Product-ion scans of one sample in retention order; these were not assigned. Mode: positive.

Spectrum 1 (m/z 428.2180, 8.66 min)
123.0849 ... 338, 136.9226 ... 273, 166.0909 ... 258, 206.1380 ... 338, 226.1302 ... 227, 241.1497 ... 258,
277.1037 ... 298, 301.1501 ... 911, 354.1585 ... 409, 368.2168 ... 338, 378.2348 ... 349, 387.2248 ... 386,
397.1923 ... 318, 428.2218 ... 1000

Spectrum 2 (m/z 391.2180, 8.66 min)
105.0755 ... 566, 149.0947 ... 372, 207.1378 ... 437, 303.2259 ... 539, 331.1880 ... 554, 333.2068 ... 523,
345.2456 ... 388, 350.2362 ... 329, 351.1580 ... 340, 373.2008 ... 375, 373.2467 ... 676, 374.2176 ... 435,
374.2410 ... 674, 391.2133 ... 1000

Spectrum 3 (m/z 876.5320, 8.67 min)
133.0861 ... 114, 133.0963 ... 52, 175.1015 ... 80, 177.1092 ... 51, 221.1387 ... 58, 265.1685 ... 33,
441.2835 ... 32, 445.2612 ... 33, 489.2860 ... 51, 579.2919 ... 36, 859.4988 ... 113, 859.5309 ... 103,
860.5114 ... 49, 876.5372 ... 1000

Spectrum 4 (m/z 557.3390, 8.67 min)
89.0580 ... 762, 105.0705 ... 750, 133.0878 ... 1000, 168.1022 ... 675, 173.1208 ... 837, 215.0906 ... 763,
225.1331 ... 721, 226.1321 ... 625, 271.2104 ... 675, 291.1201 ... 663, 416.2259 ... 862, 470.2652 ... 837,
515.2734 ... 625, 522.3542 ... 813

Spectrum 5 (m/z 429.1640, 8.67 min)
77.0409 ... 566, 126.1320 ... 555, 147.0854 ... 653, 166.1735 ... 589, 177.1763 ... 532, 248.2126 ... 747,
279.1571 ... 940, 287.1636 ... 713, 341.2365 ... 702, 348.2166 ... 725, 386.2319 ... 521, 389.2134 ... 1000,
400.2549 ... 623, 412.1822 ... 516

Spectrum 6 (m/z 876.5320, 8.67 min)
89.0618 ... 97, 100.1177 ... 243, 133.0845 ... 200, 133.0950 ... 131, 269.1619 ... 55, 313.1800 ... 58,
397.2449 ... 65, 546.4156 ... 59, 600.3478 ... 53, 727.4240 ... 87, 859.4772 ... 199, 859.5061 ... 225,
860.5088 ... 77, 876.5391 ... 1000

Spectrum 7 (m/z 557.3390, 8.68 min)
91.0569 ... 115, 105.0668 ... 129, 124.0757 ... 108, 133.0864 ... 182, 161.1030 ... 92, 177.1142 ... 190,
213.1045 ... 119, 239.1690 ... 98, 269.1537 ... 95, 335.1596 ... 102, 418.2480 ... 96, 540.2950 ... 98,
548.7952 ... 172, 557.3359 ... 1000

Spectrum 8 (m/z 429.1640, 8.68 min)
107.0910 ... 347, 112.1185 ... 450, 195.1068 ... 1000, 220.1133 ... 289, 247.1850 ... 335, 305.1897 ... 360,
312.1789 ... 424, 317.6762 ... 752, 371.2245 ... 661, 386.2657 ... 289, 389.2143 ... 489, 389.2306 ... 739,
411.2564 ... 305, 413.2119 ... 341

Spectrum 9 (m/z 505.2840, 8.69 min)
161.1053 ... 78, 277.1794 ... 80, 305.1695 ... 226, 305.1873 ... 135, 333.1595 ... 94, 333.1733 ... 289,
337.1945 ... 77, 365.1872 ... 253, 365.2007 ... 433, 397.2202 ... 92, 417.3090 ... 97, 444.3234 ... 81,
461.3158 ... 78, 505.2768 ... 1000

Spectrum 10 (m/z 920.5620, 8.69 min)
121.0696 ... 39, 133.0848 ... 32, 133.0895 ... 68, 175.1048 ... 24, 177.1054 ... 30, 177.1161 ... 52,
265.1638 ... 50, 269.1484 ... 21, 309.2027 ... 26, 642.2841 ... 31, 903.5251 ... 79, 903.5621 ... 38,
904.5309 ... 156, 920.5610 ... 1000

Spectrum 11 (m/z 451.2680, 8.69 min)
105.0653 ... 73, 105.0744 ... 126, 109.1010 ... 63, 112.1099 ... 96, 114.0797 ... 83, 121.0661 ... 64,
187.1588 ... 104, 248.1317 ... 76, 295.1688 ... 118, 369.1463 ... 90, 393.2661 ... 103, 410.2350 ... 83,
433.2821 ... 91, 451.2707 ... 1000

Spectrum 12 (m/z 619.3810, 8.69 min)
109.1019 ... 476, 207.0672 ... 726, 239.0531 ... 582, 248.2071 ... 518, 343.1322 ... 1000, 377.2358 ... 635,
515.2289 ... 508, 559.2904 ... 814, 602.3401 ... 555, 602.3589 ... 682, 604.6952 ... 867

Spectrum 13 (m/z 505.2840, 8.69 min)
277.1814 ... 101, 305.1739 ... 260, 305.1865 ... 116, 333.1786 ... 63, 337.1179 ... 121, 337.1956 ... 163,
365.1905 ... 336, 365.2042 ... 175, 370.6878 ... 55, 417.3010 ... 74, 445.2572 ... 91, 466.2915 ... 51,
487.3243 ... 55, 505.2804 ... 1000

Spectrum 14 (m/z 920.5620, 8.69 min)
89.0601 ... 28, 133.0852 ... 72, 133.0928 ... 96, 265.1650 ... 59, 710.8736 ... 30, 799.4949 ... 58,
840.6116 ... 24, 890.5276 ... 26, 902.5259 ... 35, 903.5329 ... 175, 903.5664 ... 54, 904.5370 ... 46,
904.5690 ... 28, 920.5624 ... 1000

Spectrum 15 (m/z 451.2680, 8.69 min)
141.0626 ... 191, 172.1209 ... 183, 237.1508 ... 264, 248.1295 ... 132, 277.1747 ... 144, 306.2176 ... 156,
307.2185 ... 139, 363.2864 ... 169, 363.2989 ... 190, 369.1339 ... 205, 393.2573 ... 183, 411.2163 ... 142,
411.2504 ... 154, 451.2705 ... 1000

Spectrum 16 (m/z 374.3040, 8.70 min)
58.0638 ... 74, 58.0685 ... 70, 105.0645 ... 76, 105.0715 ... 251, 105.0768 ... 67, 133.0665 ... 497,
240.2684 ... 1000, 240.2809 ... 241, 241.2642 ... 66, 259.1023 ... 66, 292.2285 ... 76, 317.2104 ... 120,
317.2313 ... 68, 333.2151 ... 74

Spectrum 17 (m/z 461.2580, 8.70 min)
109.0762 ... 292, 149.0233 ... 317, 168.0686 ... 234, 191.0765 ... 270, 273.1495 ... 223, 291.1824 ... 212,
333.2128 ... 226, 338.1174 ... 1000, 351.1122 ... 234, 373.2348 ... 226, 385.7203 ... 281, 401.2255 ... 303,
403.2565 ... 376, 443.2739 ... 409

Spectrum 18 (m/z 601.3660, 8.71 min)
103.0679 ... 310, 126.1257 ... 387, 133.0874 ... 528, 207.0621 ... 380, 259.1289 ... 1000, 377.2343 ... 458,
409.3106 ... 493, 490.7974 ... 380, 519.9799 ... 380, 530.4116 ... 444, 561.2697 ... 437, 569.2759 ... 345,
581.3528 ... 908, 583.3946 ... 402

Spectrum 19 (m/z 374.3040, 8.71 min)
105.0687 ... 132, 112.1126 ... 80, 133.0659 ... 433, 149.1110 ... 112, 240.2687 ... 1000, 241.2678 ... 66,
241.2810 ... 158, 249.1174 ... 73, 250.1850 ... 62, 293.1485 ... 56, 315.1950 ... 67, 317.2109 ... 318,
319.1708 ... 61, 357.2094 ... 121

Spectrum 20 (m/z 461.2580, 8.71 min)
221.0865 ... 166, 263.1326 ... 225, 315.2368 ... 205, 328.2383 ... 169, 337.1204 ... 172, 338.1209 ... 677,
371.2245 ... 159, 373.2802 ... 252, 399.2446 ... 166, 403.2402 ... 176, 403.2659 ... 164, 426.2801 ... 203,
443.2837 ... 333, 461.2525 ... 1000

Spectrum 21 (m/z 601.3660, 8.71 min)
105.0709 ... 1000, 133.0917 ... 704, 155.0987 ... 242, 279.1576 ... 278, 303.1612 ... 324, 327.1928 ... 411,
365.2707 ... 246, 394.2036 ... 315, 429.1611 ... 269, 471.2302 ... 255, 495.7620 ... 237, 535.9228 ... 333,
561.2496 ... 333, 584.8118 ... 356

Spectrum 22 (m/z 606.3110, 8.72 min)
351.2097 ... 570, 405.3664 ... 550, 500.7400 ... 540, 549.4050 ... 1000, 589.2635 ... 540

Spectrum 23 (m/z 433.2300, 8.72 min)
107.0895 ... 810, 193.1525 ... 522, 236.1284 ... 581, 248.1678 ... 820, 255.2196 ... 1000, 265.1454 ... 522,
295.1476 ... 479, 345.2512 ... 983, 373.2353 ... 496, 375.2181 ... 485, 375.2416 ... 520, 392.1563 ... 497,
392.1747 ... 623, 415.2537 ... 564

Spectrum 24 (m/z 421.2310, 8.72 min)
113.0564 ... 338, 181.1300 ... 388, 233.1657 ... 352, 337.1953 ... 338, 361.2565 ... 557, 363.2560 ... 939,
375.3084 ... 430, 381.1702 ... 812, 381.1859 ... 1000, 381.2096 ... 405, 385.1964 ... 416, 385.2925 ... 536,
403.2831 ... 860, 404.2946 ... 895

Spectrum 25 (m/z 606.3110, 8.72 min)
114.0602 ... 606, 277.0649 ... 606, 415.2520 ... 935, 516.6269 ... 1000, 545.4007 ... 618, 571.3400 ... 579,
597.2833 ... 632

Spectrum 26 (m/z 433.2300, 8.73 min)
100.1158 ... 457, 294.1588 ... 618, 345.2433 ... 377, 351.1785 ... 432, 359.2372 ... 550, 362.1398 ... 395,
373.2261 ... 464, 373.2493 ... 426, 375.2206 ... 485, 375.2564 ... 679, 392.1607 ... 815, 393.1841 ... 395,
415.2366 ... 512, 415.2756 ... 1000

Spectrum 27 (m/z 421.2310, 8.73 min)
189.0953 ... 372, 252.1695 ... 275, 329.1831 ... 292, 333.2548 ... 329, 333.2792 ... 283, 363.2517 ... 615,
377.2713 ... 329, 381.1660 ... 280, 381.1802 ... 385, 381.2084 ... 505, 403.2339 ... 471, 403.2559 ... 1000,
403.2743 ... 257, 403.2946 ... 411

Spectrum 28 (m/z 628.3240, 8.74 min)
197.1986 ... 611, 235.0687 ... 1000, 324.1953 ... 653, 331.2342 ... 792, 388.2435 ... 694, 422.1013 ... 792,
429.2350 ... 902, 453.1505 ... 625, 475.2508 ... 611, 498.8148 ... 847, 535.2697 ... 959, 586.3059 ... 667,
605.3066 ... 653, 612.2861 ... 833

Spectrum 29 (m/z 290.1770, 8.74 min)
81.0721 ... 32, 119.0829 ... 20, 122.0615 ... 21, 138.1337 ... 38, 161.0988 ... 20, 164.1083 ... 1000,
165.1122 ... 51, 186.1484 ... 20, 192.1325 ... 40, 192.1434 ... 163, 217.1579 ... 23, 218.2093 ... 20,
290.1747 ... 46

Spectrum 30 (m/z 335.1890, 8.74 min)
93.0673 ... 536, 93.0764 ... 897, 100.1116 ... 516, 107.0824 ... 1000, 109.1116 ... 516, 119.0838 ... 794,
154.0580 ... 598, 159.1172 ... 464, 217.1255 ... 516, 223.0825 ... 536, 227.1930 ... 649, 235.1894 ... 454,
277.1841 ... 600, 321.2062 ... 474

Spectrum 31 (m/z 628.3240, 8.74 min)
87.0428 ... 642, 215.1252 ... 421, 285.1172 ... 442, 287.1879 ... 631, 444.5303 ... 547, 468.2911 ... 568,
483.3403 ... 484, 484.2784 ... 453, 537.2355 ... 442, 551.2325 ... 600, 593.3777 ... 495, 602.5689 ... 484,
611.2671 ... 1000, 611.3336 ... 453

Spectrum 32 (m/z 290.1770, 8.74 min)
83.0524 ... 26, 107.0477 ... 28, 135.1239 ... 36, 147.1286 ... 39, 150.1341 ... 39, 164.1075 ... 1000,
165.1129 ... 83, 176.1166 ... 28, 192.1364 ... 218, 192.1452 ... 79, 193.1371 ... 28, 206.1588 ... 34,
244.1661 ... 23, 250.2184 ... 27

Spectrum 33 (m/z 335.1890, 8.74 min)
105.0330 ... 609, 105.0704 ... 906, 108.0939 ... 844, 149.1310 ... 578, 163.1153 ... 531, 177.0824 ... 875,
189.1716 ... 1000, 191.0543 ... 547, 214.1469 ... 641, 264.1148 ... 922, 290.2137 ... 703, 295.1855 ... 687,
317.1973 ... 578, 317.2180 ... 578

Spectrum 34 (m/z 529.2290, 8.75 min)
89.0624 ... 176, 105.0723 ... 467, 121.0694 ... 190, 144.0774 ... 216, 147.1213 ... 176, 152.0796 ... 170,
247.1349 ... 1000, 262.1182 ... 196, 305.0929 ... 239, 342.1639 ... 176, 383.1545 ... 170, 396.1987 ... 327,
470.2891 ... 284, 471.2065 ... 255

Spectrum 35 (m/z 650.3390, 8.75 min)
239.1118 ... 568, 343.1223 ... 1000, 349.2465 ... 506, 385.1131 ... 531, 460.2697 ... 506, 526.3027 ... 469,
542.3554 ... 519, 563.3458 ... 469, 585.3289 ... 655, 609.2137 ... 543, 619.3194 ... 519, 632.3578 ... 531,
633.2430 ... 655, 633.4432 ... 642

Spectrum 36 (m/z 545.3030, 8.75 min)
123.0832 ... 63, 128.1109 ... 75, 165.0970 ... 59, 253.1565 ... 48, 390.1666 ... 106, 445.2816 ... 66,
450.2430 ... 50, 461.2530 ... 48, 472.3175 ... 49, 485.2488 ... 89, 517.2403 ... 62, 527.2338 ... 55,
528.3424 ... 85, 545.3002 ... 1000

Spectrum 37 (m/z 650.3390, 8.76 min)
91.0782 ... 445, 112.1117 ... 461, 179.1058 ... 390, 262.2256 ... 344, 343.1328 ... 1000, 360.1198 ... 336,
421.2438 ... 344, 436.4443 ... 406, 437.2115 ... 351, 438.2401 ... 359, 494.7891 ... 344, 521.2599 ... 461,
531.7587 ... 469, 632.3259 ... 453

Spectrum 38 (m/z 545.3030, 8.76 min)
123.0836 ... 41, 221.1486 ... 33, 301.1796 ... 36, 321.2086 ... 30, 331.1878 ... 60, 398.8469 ... 49,
409.2187 ... 41, 412.2660 ... 31, 464.2977 ... 30, 482.3051 ... 37, 509.3683 ... 34, 527.3043 ... 50,
527.3359 ... 36, 545.3107 ... 1000

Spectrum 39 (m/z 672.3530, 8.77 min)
79.0586 ... 123, 343.1355 ... 1000, 353.1273 ... 485, 353.1455 ... 853, 353.1628 ... 122, 359.1165 ... 118,
359.1584 ... 223, 359.1790 ... 163, 367.0721 ... 130, 390.1360 ... 123, 526.6253 ... 130, 555.1194 ... 115,
631.3358 ... 292, 640.6732 ... 145

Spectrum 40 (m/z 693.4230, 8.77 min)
207.0618 ... 500, 265.1057 ... 590, 351.1979 ... 402, 373.2050 ... 382, 381.1686 ... 369, 511.1652 ... 396,
557.2234 ... 416, 605.4073 ... 590, 616.8710 ... 503, 651.3206 ... 610, 652.3104 ... 1000, 653.2758 ... 382,
653.3157 ... 476, 676.4718 ... 402

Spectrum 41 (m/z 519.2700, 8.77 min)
181.0962 ... 540, 205.1254 ... 562, 251.1656 ... 651, 307.1638 ... 595, 317.2167 ... 725, 438.1414 ... 689,
457.2982 ... 670, 457.3349 ... 605, 461.2546 ... 1000, 461.2671 ... 705, 461.2980 ... 605, 487.8550 ... 725,
501.2932 ... 651, 502.2984 ... 623

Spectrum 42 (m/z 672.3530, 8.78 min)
317.1680 ... 73, 343.1312 ... 360, 343.1484 ... 58, 353.1380 ... 1000, 481.3064 ... 80, 497.2961 ... 71,
591.2957 ... 72, 594.2614 ... 81, 617.2061 ... 61, 628.3090 ... 65, 631.3137 ... 75, 632.2958 ... 76,
632.3453 ... 75, 638.3682 ... 58

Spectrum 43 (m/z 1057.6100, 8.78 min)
424.4212 ... 72, 547.2190 ... 50, 683.2951 ... 90, 723.2748 ... 82, 743.3791 ... 84, 759.3754 ... 134,
803.0923 ... 52, 820.8138 ... 66, 900.4222 ... 98, 930.9608 ... 66, 979.2914 ... 180, 979.8848 ... 60,
1039.5074 ... 52, 1057.6012 ... 1000

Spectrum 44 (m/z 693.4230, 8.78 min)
265.1084 ... 473, 311.1047 ... 561, 343.1281 ... 398, 381.1837 ... 650, 396.2580 ... 398, 453.1303 ... 415,
477.2905 ... 423, 511.0275 ... 406, 525.0785 ... 463, 621.4186 ... 837, 651.3206 ... 571, 652.3248 ... 1000,
653.3037 ... 683, 662.4362 ... 520

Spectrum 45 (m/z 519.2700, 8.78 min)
169.0619 ... 462, 185.0850 ... 321, 219.1380 ... 359, 235.0988 ... 397, 248.1845 ... 389, 332.2559 ... 489,
373.2655 ... 343, 409.3192 ... 466, 457.2938 ... 336, 461.2899 ... 633, 475.3051 ... 1000, 479.2638 ... 412,
501.2731 ... 581, 501.3112 ... 589

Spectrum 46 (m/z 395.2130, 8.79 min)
95.0853 ... 924, 100.1105 ... 492, 116.0894 ... 993, 121.1058 ... 665, 137.1015 ... 458, 139.1158 ... 596,
147.1178 ... 432, 184.9529 ... 423, 201.1609 ... 397, 303.1818 ... 535, 313.1161 ... 682, 354.2045 ... 441,
355.2469 ... 691, 395.2169 ... 1000

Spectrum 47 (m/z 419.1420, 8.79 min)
105.0423 ... 490, 123.1125 ... 416, 156.0860 ... 573, 205.0540 ... 425, 247.1332 ... 490, 251.1791 ... 425,
333.2130 ... 610, 355.1192 ... 508, 361.2118 ... 905, 361.2339 ... 877, 362.2542 ... 619, 378.2503 ... 526,
379.2516 ... 465, 401.2679 ... 1000

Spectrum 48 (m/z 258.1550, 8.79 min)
131.0824 ... 43, 131.0906 ... 39, 133.0914 ... 21, 133.1018 ... 103, 158.0954 ... 138, 159.0809 ... 170,
161.0865 ... 40, 176.1074 ... 1000, 177.1100 ... 76, 177.1294 ... 31, 243.0963 ... 22

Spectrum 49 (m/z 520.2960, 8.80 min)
150.1364 ... 467, 184.0728 ... 599, 205.1334 ... 517, 208.0474 ... 590, 210.0972 ... 558, 240.1281 ... 599,
281.1196 ... 467, 297.2009 ... 459, 340.1705 ... 738, 460.3457 ... 467, 461.2868 ... 509, 462.2034 ... 581,
467.3029 ... 517, 503.2977 ... 1000

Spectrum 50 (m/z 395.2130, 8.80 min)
98.9871 ... 470, 138.1052 ... 470, 140.0810 ... 582, 151.1139 ... 796, 195.1039 ... 602, 203.1131 ... 898,
212.0970 ... 541, 279.1928 ... 510, 292.1461 ... 480, 313.1178 ... 1000, 354.2235 ... 970, 355.2059 ... 602,
377.2376 ... 990, 377.2815 ... 459

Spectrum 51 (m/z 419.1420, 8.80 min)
137.0782 ... 1000, 165.0932 ... 663, 167.0803 ... 612, 167.1142 ... 565, 183.0941 ... 652, 207.1064 ... 565,
279.1409 ... 620, 331.2643 ... 576, 338.1906 ... 576, 338.2140 ... 924, 361.2361 ... 685, 377.8370 ... 739,
401.2409 ... 565, 402.2540 ... 833

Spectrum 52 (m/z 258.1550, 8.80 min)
105.0735 ... 25, 131.0846 ... 48, 133.1001 ... 51, 158.0979 ... 102, 159.0815 ... 145, 161.0815 ... 25,
176.1075 ... 1000, 177.1077 ... 94, 177.1144 ... 44

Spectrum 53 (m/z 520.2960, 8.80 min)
137.1344 ... 1000, 149.1318 ... 933, 263.0976 ... 539, 358.2967 ... 798, 378.2834 ... 528, 400.7964 ... 663,
407.2504 ... 539, 439.2836 ... 562, 459.3505 ... 551, 461.2492 ... 551, 461.2786 ... 652, 463.2982 ... 641,
503.3338 ... 497, 512.8500 ... 528

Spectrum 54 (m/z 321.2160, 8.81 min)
83.0951 ... 556, 109.1013 ... 515, 121.1051 ... 636, 143.0832 ... 677, 143.0923 ... 768, 149.1330 ... 636,
157.0984 ... 616, 177.1269 ... 556, 177.1352 ... 490, 178.1304 ... 657, 181.1011 ... 1000, 181.1106 ... 947,
222.2374 ... 899, 252.1469 ... 697

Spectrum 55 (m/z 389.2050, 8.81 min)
104.0510 ... 450, 179.0753 ... 537, 203.1061 ... 589, 221.1602 ... 450, 260.1529 ... 873, 261.1228 ... 855,
283.1846 ... 506, 307.2050 ... 543, 308.2155 ... 763, 328.2513 ... 506, 331.1880 ... 1000, 347.7088 ... 735,
349.2425 ... 910, 371.2274 ... 441

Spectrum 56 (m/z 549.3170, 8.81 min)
112.1142 ... 1000, 249.1933 ... 552, 270.0657 ... 966, 297.0736 ... 540, 326.2508 ... 587, 377.2328 ... 632,
401.2818 ... 540, 447.3241 ... 563, 477.9326 ... 793, 487.3515 ... 598, 501.7625 ... 644, 506.3144 ... 679,
531.4024 ... 506, 540.3094 ... 782

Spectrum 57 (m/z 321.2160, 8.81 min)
112.0610 ... 232, 121.1009 ... 159, 137.0982 ... 185, 143.0865 ... 1000, 147.1110 ... 163, 149.0988 ... 156,
155.0836 ... 261, 161.1313 ... 297, 163.1114 ... 235, 168.9531 ... 185, 181.1045 ... 239, 189.1733 ... 177,
213.1273 ... 527, 267.1222 ... 206

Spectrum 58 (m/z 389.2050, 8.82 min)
95.0887 ... 360, 123.0462 ... 394, 193.0844 ... 621, 203.1078 ... 522, 291.1583 ... 394, 301.2186 ... 852,
304.1803 ... 560, 329.2329 ... 356, 330.1794 ... 356, 331.1880 ... 1000, 331.2493 ... 432, 349.2346 ... 969,
349.2905 ... 538, 371.1745 ... 560

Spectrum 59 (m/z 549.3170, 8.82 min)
120.0945 ... 620, 167.0791 ... 674, 204.1515 ... 641, 207.1260 ... 870, 210.1445 ... 489, 370.0450 ... 1000,
381.1337 ... 480, 389.2245 ... 554, 422.1744 ... 489, 451.3641 ... 554, 461.3337 ... 511, 467.3328 ... 587,
504.2233 ... 522, 509.2443 ... 478

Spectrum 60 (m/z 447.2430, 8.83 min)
122.0761 ... 318, 144.0957 ... 281, 230.1756 ... 276, 261.1465 ... 396, 277.1949 ... 292, 285.1931 ... 318,
301.1782 ... 417, 359.2561 ... 1000, 385.2607 ... 328, 386.3197 ... 297, 387.2628 ... 435, 389.2276 ... 328,
389.2541 ... 396, 429.2805 ... 297

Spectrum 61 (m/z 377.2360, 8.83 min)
105.0712 ... 93, 123.0811 ... 144, 135.0826 ... 103, 145.1027 ... 118, 161.0983 ... 125, 180.0944 ... 112,
184.0441 ... 148, 251.1211 ... 95, 273.1923 ... 136, 277.2838 ... 103, 316.1044 ... 114, 319.2237 ... 299,
341.1978 ... 118, 377.2352 ... 1000

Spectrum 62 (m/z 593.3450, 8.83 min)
133.0819 ... 500, 149.0934 ... 659, 169.0861 ... 1000, 236.1114 ... 744, 319.2165 ... 524, 339.1603 ... 598,
367.2168 ... 561, 505.3554 ... 854, 548.2796 ... 488, 553.2919 ... 500, 557.3391 ... 524, 564.8454 ... 610,
575.3585 ... 930, 576.3336 ... 817

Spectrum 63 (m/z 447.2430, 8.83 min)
252.1668 ... 405, 275.1719 ... 641, 309.1766 ... 500, 318.1752 ... 381, 359.2670 ... 405, 365.1907 ... 387,
385.2630 ... 500, 386.2724 ... 1000, 389.2239 ... 405, 389.2430 ... 850, 390.2454 ... 634, 407.1678 ... 937,
429.2669 ... 910, 430.3097 ... 548

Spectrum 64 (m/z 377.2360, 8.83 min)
111.0492 ... 584, 111.0860 ... 674, 121.1068 ... 483, 123.0762 ... 573, 143.0933 ... 708, 166.1206 ... 539,
193.0986 ... 495, 211.1179 ... 663, 222.1475 ... 866, 266.1763 ... 663, 277.1604 ... 517, 303.1372 ... 1000,
319.2321 ... 878, 359.1887 ... 509

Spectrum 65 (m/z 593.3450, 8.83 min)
107.0873 ... 368, 112.1085 ... 544, 151.1227 ... 528, 319.8965 ... 352, 354.3034 ... 776, 410.0743 ... 448,
420.8582 ... 336, 455.3637 ... 1000, 494.3087 ... 504, 496.2234 ... 392, 552.3354 ... 344, 557.3050 ... 356,
576.3504 ... 376, 576.3745 ... 408

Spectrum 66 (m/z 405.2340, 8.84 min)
123.1171 ... 67, 260.1138 ... 47, 317.2460 ... 920, 318.2409 ... 62, 318.2567 ... 155, 343.2604 ... 475,
347.2192 ... 40, 359.2603 ... 130, 360.2942 ... 39, 387.2519 ... 1000, 387.2910 ... 73, 388.2438 ... 54,
388.2548 ... 152, 388.2690 ... 76

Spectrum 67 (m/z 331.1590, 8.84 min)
91.0554 ... 61, 103.0560 ... 25, 109.1020 ... 26, 117.0707 ... 47, 119.0861 ... 1000, 121.0695 ... 33,
121.1044 ... 41, 123.0869 ... 21, 138.0941 ... 22, 212.2296 ... 32, 212.2381 ... 101, 235.0555 ... 22,
314.2876 ... 24

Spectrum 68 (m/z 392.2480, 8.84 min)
83.0843 ... 148, 107.0492 ... 155, 133.1084 ... 158, 209.1222 ... 478, 210.1083 ... 211, 221.1949 ... 153,
265.1784 ... 660, 265.1898 ... 607, 266.1818 ... 257, 276.1974 ... 160, 293.1772 ... 190, 332.2653 ... 218,
336.2283 ... 180, 392.2507 ... 1000

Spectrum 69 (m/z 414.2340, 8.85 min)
133.1043 ... 196, 161.0945 ... 260, 203.1136 ... 260, 231.1355 ... 197, 261.1485 ... 264, 289.1853 ... 247,
356.1070 ... 240, 357.2086 ... 370, 358.0149 ... 197, 370.2710 ... 1000, 371.2762 ... 231, 373.2419 ... 284,
396.2902 ... 205, 414.2303 ... 560

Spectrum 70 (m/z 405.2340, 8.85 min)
267.7122 ... 34, 317.2445 ... 978, 317.2704 ... 56, 318.2542 ... 169, 319.2448 ... 40, 343.2613 ... 357,
344.2692 ... 43, 347.2220 ... 56, 359.2507 ... 71, 365.1352 ... 47, 369.2522 ... 30, 387.2526 ... 1000,
388.2538 ... 133, 388.2713 ... 71

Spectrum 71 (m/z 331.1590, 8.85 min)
81.0753 ... 34, 91.0529 ... 113, 119.0866 ... 1000, 149.0947 ... 37, 151.0673 ... 69, 163.1376 ... 32,
178.1623 ... 43, 205.0957 ... 34, 212.2366 ... 44, 215.1894 ... 31, 234.1226 ... 49, 251.2414 ... 40,
286.2201 ... 31, 291.1755 ... 83

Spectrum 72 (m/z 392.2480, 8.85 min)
109.1014 ... 309, 137.1003 ... 169, 236.1481 ... 208, 251.1491 ... 178, 265.1791 ... 824, 266.1888 ... 242,
311.1905 ... 237, 319.2007 ... 162, 332.2653 ... 346, 335.2242 ... 182, 374.2417 ... 194, 375.2379 ... 171,
375.2535 ... 335, 392.2529 ... 1000

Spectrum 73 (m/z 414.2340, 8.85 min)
123.1250 ... 548, 125.0962 ... 360, 137.0958 ... 413, 163.1019 ... 608, 175.1173 ... 473, 263.1767 ... 600,
331.1871 ... 630, 332.2615 ... 397, 353.2000 ... 375, 355.2267 ... 397, 358.2052 ... 540, 370.2601 ... 369,
370.2760 ... 1000, 371.2585 ... 540

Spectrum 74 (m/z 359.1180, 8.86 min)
121.1057 ... 164, 134.0684 ... 186, 149.0178 ... 440, 149.0255 ... 1000, 150.0313 ... 233, 181.1274 ... 177,
213.1400 ... 320, 218.1590 ... 214, 221.1070 ... 189, 235.0688 ... 195, 247.0220 ... 282, 265.1929 ... 264,
301.1439 ... 442, 301.1874 ... 170

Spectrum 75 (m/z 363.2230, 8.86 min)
123.0818 ... 36, 196.0984 ... 24, 261.1855 ... 1000, 262.1901 ... 175, 305.2050 ... 31

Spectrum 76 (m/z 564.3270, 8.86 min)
100.1196 ... 492, 136.1133 ... 408, 137.1088 ... 1000, 175.1545 ... 408, 191.1198 ... 550, 211.0680 ... 458,
351.8495 ... 408, 363.2983 ... 892, 449.2103 ... 500, 486.9501 ... 942, 505.3054 ... 400, 506.7170 ... 700,
546.3663 ... 467, 547.3693 ... 550

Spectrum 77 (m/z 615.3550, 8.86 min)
149.0246 ... 54, 298.1544 ... 48, 388.1743 ... 65, 434.2652 ... 67, 457.9867 ... 78, 497.2629 ... 49,
534.4886 ... 48, 545.3356 ... 58, 555.2563 ... 74, 571.4095 ... 59, 583.8726 ... 108, 588.7136 ... 62,
599.4501 ... 55, 615.3624 ... 1000

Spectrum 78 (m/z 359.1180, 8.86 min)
57.0728 ... 173, 95.0904 ... 180, 113.0653 ... 176, 121.1023 ... 368, 139.0747 ... 212, 147.1261 ... 370,
149.0238 ... 1000, 167.1315 ... 169, 231.1206 ... 262, 247.0197 ... 320, 301.1241 ... 169, 301.1732 ... 308,
319.2217 ... 165, 341.2268 ... 327

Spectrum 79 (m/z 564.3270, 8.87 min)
104.0792 ... 437, 145.0958 ... 437, 203.0875 ... 460, 265.1095 ... 448, 295.1962 ... 460, 311.2014 ... 850,
381.1614 ... 471, 395.2600 ... 448, 494.1817 ... 689, 504.2482 ... 448, 505.2989 ... 506, 515.2116 ... 598,
524.2552 ... 1000, 530.7713 ... 448

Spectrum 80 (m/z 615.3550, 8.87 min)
127.0833 ... 656, 133.0847 ... 699, 138.1280 ... 473, 164.0859 ... 634, 265.1120 ... 774, 286.1801 ... 688,
407.7677 ... 559, 438.1870 ... 516, 460.2585 ... 1000, 469.2574 ... 742, 482.2420 ... 656, 555.2734 ... 925,
586.7634 ... 462, 592.8578 ... 505

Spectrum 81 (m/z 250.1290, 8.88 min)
81.0745 ... 150, 109.1025 ... 77, 160.1054 ... 101, 163.1579 ... 108, 166.1354 ... 120, 191.0579 ... 86,
208.1155 ... 537, 221.1217 ... 1000, 222.1183 ... 77, 223.1474 ... 115, 234.1284 ... 93, 234.1397 ... 67,
235.1349 ... 415, 236.1626 ... 67

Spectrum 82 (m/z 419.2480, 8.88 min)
125.0657 ... 298, 133.0315 ... 277, 269.3084 ... 296, 333.2506 ... 400, 359.2263 ... 460, 360.2149 ... 277,
361.2344 ... 326, 361.2797 ... 638, 362.2427 ... 346, 379.1865 ... 347, 379.2062 ... 1000, 401.2368 ... 376,
401.2700 ... 1000, 402.2621 ... 351

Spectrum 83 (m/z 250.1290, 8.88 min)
107.0871 ... 90, 123.0822 ... 81, 135.0800 ... 74, 145.1016 ... 74, 165.0672 ... 66, 208.1084 ... 234,
209.0921 ... 90, 220.1150 ... 199, 221.1212 ... 1000, 222.1218 ... 120, 222.1334 ... 82, 235.1275 ... 128,
235.1383 ... 351, 236.1429 ... 71

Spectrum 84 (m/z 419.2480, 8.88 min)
150.0668 ... 843, 161.1032 ... 632, 178.1327 ... 698, 205.1201 ... 816, 247.1352 ... 632, 247.1755 ... 974,
287.1315 ... 685, 299.1720 ... 882, 303.1932 ... 685, 332.1624 ... 750, 357.2490 ... 1000, 362.2493 ... 881,
379.2034 ... 869, 401.2515 ... 796

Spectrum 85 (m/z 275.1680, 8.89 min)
110.0355 ... 278, 111.0429 ... 268, 120.0789 ... 423, 160.1217 ... 247, 172.1241 ... 268, 173.1326 ... 330,
175.1090 ... 325, 176.9926 ... 531, 193.0544 ... 423, 238.2135 ... 263, 260.1475 ... 1000, 261.0713 ... 505,
261.0831 ... 612, 261.1432 ... 433

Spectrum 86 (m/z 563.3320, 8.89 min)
146.1153 ... 658, 205.1422 ... 610, 237.1478 ... 1000, 251.1264 ... 732, 297.1108 ... 698, 313.1624 ... 537,
329.1436 ... 597, 372.1867 ... 988, 402.3042 ... 707, 461.2474 ... 596, 489.3045 ... 756, 514.2708 ... 549,
528.3142 ... 890, 535.3499 ... 597

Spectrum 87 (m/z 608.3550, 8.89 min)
214.1693 ... 641, 245.0625 ... 705, 324.1291 ... 500, 365.2321 ... 1000, 390.1263 ... 667, 467.2316 ... 513,
522.8140 ... 692, 526.7780 ... 603, 527.2878 ... 564, 567.3120 ... 974, 578.3140 ... 641, 590.5194 ... 500,
591.2091 ... 539, 591.2972 ... 552

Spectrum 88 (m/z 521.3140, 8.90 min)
125.1008 ... 37, 151.0777 ... 39, 295.1399 ... 39, 307.1572 ... 36, 340.2012 ... 46, 348.2199 ... 46,
447.2826 ... 39, 460.3192 ... 39, 461.2888 ... 49, 462.2282 ... 38, 503.3023 ... 67, 504.3064 ... 73,
504.3419 ... 82, 521.3110 ... 1000

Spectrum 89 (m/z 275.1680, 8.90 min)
79.0574 ... 229, 109.1007 ... 109, 111.1224 ... 225, 119.0866 ... 192, 134.0744 ... 122, 135.0856 ... 238,
177.1508 ... 166, 179.1016 ... 169, 204.1733 ... 146, 207.1001 ... 113, 230.1918 ... 169, 245.1170 ... 179,
247.1385 ... 119, 261.0791 ... 1000

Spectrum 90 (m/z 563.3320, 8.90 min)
251.1320 ... 668, 265.1102 ... 563, 274.1808 ... 517, 280.2582 ... 471, 333.2621 ... 448, 344.2517 ... 494,
436.7532 ... 816, 449.3943 ... 1000, 503.2942 ... 759, 505.3217 ... 517, 533.7807 ... 621, 545.3290 ... 667,
546.3159 ... 828, 547.3084 ... 529

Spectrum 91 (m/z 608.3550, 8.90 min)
118.0376 ... 339, 177.1029 ... 435, 263.1380 ... 383, 343.1313 ... 339, 349.1975 ... 435, 385.2521 ... 470,
421.2567 ... 330, 451.2557 ... 1000, 473.2256 ... 557, 509.3482 ... 409, 549.3009 ... 426, 567.3248 ... 461,
573.3452 ... 365, 590.4118 ... 400

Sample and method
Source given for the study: cover crops
Preparation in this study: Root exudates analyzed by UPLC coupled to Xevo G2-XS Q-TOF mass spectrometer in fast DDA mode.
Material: root exudate
Study: CoverCrop RootExudates LCMS/MS DDA
